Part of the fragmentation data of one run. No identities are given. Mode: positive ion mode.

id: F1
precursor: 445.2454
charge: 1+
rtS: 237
283.287: 3
285.230: 4
299.243: 4
307.304: 3
311.293: 5
321.315: 4
329.373: 3
341.145: 3
343.306: 7
347.116: 4
353.295: 4
360.236: 3
367.337: 7
381.430: 3
385.336: 6
387.172: 3
389.246: 7
391.405: 6
399.418: 13
409.363: 40
411.321: 4
413.352: 3
417.306: 4
426.424: 11
427.323: 100
428.492: 7
429.136: 24
436.806: 5

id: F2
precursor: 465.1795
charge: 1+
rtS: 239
331.080: 4
377.011: 3
387.091: 63
409.012: 45
433.062: 100

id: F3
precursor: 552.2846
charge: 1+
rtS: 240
239.134: 2
283.104: 2
327.200: 4
361.979: 2
369.245: 1
407.315: 1
409.129: 4
416.018: 1
423.185: 1
453.949: 3
465.062: 100
481.045: 1
489.235: 1
493.532: 1
494.205: 6
507.296: 1
514.283: 1
515.350: 1
516.150: 1
517.239: 1
533.512: 6
534.354: 10
535.005: 2
542.902: 5
543.795: 2
552.289: 3

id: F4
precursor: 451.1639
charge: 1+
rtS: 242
331.079: 5
339.054: 1
377.040: 2
386.323: 2
387.129: 52
395.014: 100
433.057: 47
434.107: 2

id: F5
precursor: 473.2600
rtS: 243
173.018: 4
193.094: 4
208.930: 2
231.197: 3
253.201: 3
267.053: 3
307.189: 4
315.220: 2
330.265: 2
343.374: 5
353.183: 2
371.251: 7
387.222: 3
401.412: 3
409.218: 100
410.178: 21
412.291: 3
413.397: 12
414.977: 10
417.069: 16
427.258: 9
431.905: 2
436.511: 4
437.262: 24
446.387: 2
454.452: 9
455.346: 43
456.258: 6

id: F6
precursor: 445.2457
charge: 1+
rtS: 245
111.131: 5
119.097: 4
153.024: 5
192.957: 4
244.274: 10
282.033: 10
288.108: 4
297.117: 5
300.129: 9
313.242: 6
319.293: 5
333.291: 4
347.080: 5
349.230: 3
353.319: 3
357.268: 4
359.925: 5
361.024: 4
387.292: 8
391.312: 5
399.321: 14
401.367: 5
403.187: 8
409.416: 12
427.452: 100
428.260: 5
429.087: 61
437.038: 4

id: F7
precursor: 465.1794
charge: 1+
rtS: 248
331.096: 5
369.181: 2
377.040: 2
387.118: 63
409.035: 47
433.075: 100

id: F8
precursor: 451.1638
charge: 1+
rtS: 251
331.101: 5
339.023: 1
377.109: 2
387.132: 54
395.046: 100
433.091: 52
434.095: 5

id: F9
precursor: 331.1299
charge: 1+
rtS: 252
82.989: 9
101.010: 4
116.039: 1
174.950: 68
180.997: 7
207.209: 1
227.042: 9
231.032: 42
275.059: 100
275.733: 1
301.140: 2
313.231: 4
314.150: 1

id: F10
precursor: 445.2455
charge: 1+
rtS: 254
213.147: 5
216.908: 4
237.259: 18
240.977: 5
242.967: 3
257.298: 7
264.331: 3
303.251: 12
307.289: 5
311.219: 9
317.102: 3
331.227: 17
337.658: 8
346.891: 8
350.227: 5
353.421: 4
355.227: 3
385.089: 8
387.261: 9
389.161: 3
391.439: 12
399.417: 17
409.266: 43
410.391: 3
417.286: 12
427.316: 100
429.052: 77
436.829: 8

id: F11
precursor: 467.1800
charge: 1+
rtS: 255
106.064: 2
108.933: 2
117.010: 4
123.940: 2
137.897: 2
216.942: 2
225.201: 2
302.711: 2
311.874: 2
315.124: 2
323.033: 4
331.130: 16
332.134: 22
333.136: 64
354.844: 2
371.188: 14
378.094: 10
379.097: 28
387.191: 9
388.198: 4
389.199: 55
410.120: 3
411.123: 16
433.156: 6
434.158: 5
435.160: 100
449.175: 5
467.185: 76

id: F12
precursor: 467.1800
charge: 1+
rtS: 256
331.136: 2
332.125: 4
333.119: 3
371.184: 1
378.106: 2
379.145: 2
387.192: 12
388.202: 51
389.189: 61
409.092: 7
410.091: 22
411.091: 23
433.169: 11
434.154: 77
435.121: 100
449.209: 1

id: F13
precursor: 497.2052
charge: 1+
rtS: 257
196.955: 12
244.986: 2
301.036: 3
371.095: 2
401.112: 43
409.029: 2
417.988: 2
419.110: 100
440.029: 4
441.103: 7
447.052: 23
465.074: 56
466.067: 6
479.082: 26

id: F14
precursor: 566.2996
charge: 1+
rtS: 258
239.040: 3
247.186: 3
294.294: 6
337.254: 3
356.101: 3
387.153: 4
409.145: 6
443.315: 4
449.248: 5
465.141: 100
466.264: 8
467.496: 12
472.884: 4
493.062: 13
498.270: 13
503.205: 8
507.059: 4
520.548: 4
521.390: 4
522.273: 4
530.207: 9
531.078: 10
534.155: 6
547.587: 29
548.350: 20
549.093: 44
549.707: 5
557.466: 3

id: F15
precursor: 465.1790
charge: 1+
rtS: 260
331.050: 5
377.089: 3
387.089: 66
409.021: 42
433.050: 100

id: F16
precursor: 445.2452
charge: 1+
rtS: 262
139.106: 4
251.199: 6
254.983: 12
257.227: 5
284.886: 3
293.032: 5
308.957: 7
312.012: 8
313.122: 20
326.245: 4
331.310: 8
333.002: 12
336.998: 3
353.377: 2
357.061: 10
359.278: 8
371.166: 6
381.347: 3
383.236: 2
385.406: 4
391.248: 7
395.004: 5
399.483: 25
400.122: 15
401.357: 13
409.243: 13
427.294: 100
428.909: 57

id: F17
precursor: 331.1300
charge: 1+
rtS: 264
83.018: 8
100.964: 3
174.922: 68
180.974: 6
227.019: 8
230.982: 43
274.990: 100
301.148: 3
313.197: 3

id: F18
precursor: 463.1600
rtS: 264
147.117: 1
177.031: 1
275.008: 11
351.039: 19
407.102: 100
463.164: 27

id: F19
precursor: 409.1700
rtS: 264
117.010: 1
245.094: 1
313.120: 2
331.130: 13
377.091: 13
409.175: 100

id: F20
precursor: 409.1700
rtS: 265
245.226: 1
331.151: 64
352.158: 1
353.086: 3
377.096: 100
391.098: 2
409.171: 32

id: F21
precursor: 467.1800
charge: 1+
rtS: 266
106.993: 2
107.911: 2
117.010: 2
147.022: 2
148.027: 2
154.196: 2
195.770: 2
215.275: 2
228.264: 2
315.126: 3
323.033: 5
331.131: 14
332.134: 26
333.136: 67
371.189: 13
377.091: 4
378.094: 11
379.096: 27
387.195: 7
388.197: 3
389.199: 54
410.121: 4
411.122: 9
433.155: 6
434.156: 6
435.159: 100
449.180: 4
467.185: 44

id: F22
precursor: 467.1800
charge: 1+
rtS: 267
331.051: 2
332.054: 4
333.066: 4
371.146: 1
378.030: 3
378.977: 2
387.166: 12
388.141: 52
389.121: 64
409.059: 6
410.042: 20
411.017: 21
433.133: 11
434.095: 83
435.058: 100

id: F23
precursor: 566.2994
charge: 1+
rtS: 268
124.897: 2
171.067: 2
180.175: 2
240.152: 2
365.169: 2
373.131: 2
387.083: 7
465.213: 100
466.240: 3
467.311: 2
472.389: 2
482.228: 2
485.249: 6
486.312: 2
489.380: 4
493.103: 7
494.467: 2
498.229: 4
506.143: 3
511.506: 2
513.420: 2
530.261: 3
534.416: 5
544.309: 2
547.420: 4
548.320: 16
549.392: 17
557.844: 4

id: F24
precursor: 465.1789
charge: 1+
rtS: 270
331.114: 5
369.211: 1
377.073: 2
387.143: 67
409.046: 26
433.112: 100

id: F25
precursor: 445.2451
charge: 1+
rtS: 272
120.161: 21
219.247: 4
237.099: 4
285.212: 12
307.369: 11
311.720: 22
317.109: 34
333.151: 12
371.248: 11
380.253: 6
384.663: 4
397.213: 6
399.308: 23
418.282: 10
425.126: 8
427.282: 100
429.059: 55

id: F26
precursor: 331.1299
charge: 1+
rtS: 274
82.976: 8
100.933: 4
174.938: 64
180.962: 5
227.019: 9
231.005: 41
274.992: 100
275.916: 1
301.167: 2
313.238: 2

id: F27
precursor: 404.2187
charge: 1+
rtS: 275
102.024: 30
147.019: 9
162.071: 12
175.087: 9
210.162: 16
211.114: 10
222.114: 11
231.046: 15
269.249: 13
278.310: 24
286.956: 21
292.224: 21
300.294: 11
306.341: 18
310.127: 11
346.406: 20
347.370: 15
348.999: 66
351.176: 13
357.258: 11
358.208: 13
359.255: 9
368.213: 49
369.220: 16
385.371: 50
386.385: 100
387.164: 74
387.852: 16

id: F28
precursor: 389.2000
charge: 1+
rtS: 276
175.016: 5
176.019: 4
177.020: 4
231.079: 3
232.081: 3
233.083: 4
275.070: 1
276.071: 3
277.073: 6
331.135: 2
332.134: 31
333.136: 100
389.199: 16

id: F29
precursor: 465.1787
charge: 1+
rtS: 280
181.084: 1
331.064: 4
369.115: 5
377.023: 2
387.098: 73
409.015: 33
415.189: 4
433.069: 100
447.141: 6

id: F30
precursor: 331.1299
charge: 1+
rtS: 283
83.099: 8
100.951: 5
174.966: 73
180.949: 7
207.095: 1
227.003: 7
231.015: 45
271.190: 1
275.029: 100
276.142: 2
283.080: 1
301.099: 2
313.119: 3
331.135: 7

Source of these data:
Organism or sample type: Homo sapiens
MS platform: LTQ Velos ETD
Study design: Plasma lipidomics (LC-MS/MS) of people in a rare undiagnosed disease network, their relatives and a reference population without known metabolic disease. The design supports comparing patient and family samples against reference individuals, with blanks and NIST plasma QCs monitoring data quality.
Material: blood plasma
Method: LC-MS/MS lipidomics positive mode
Clinical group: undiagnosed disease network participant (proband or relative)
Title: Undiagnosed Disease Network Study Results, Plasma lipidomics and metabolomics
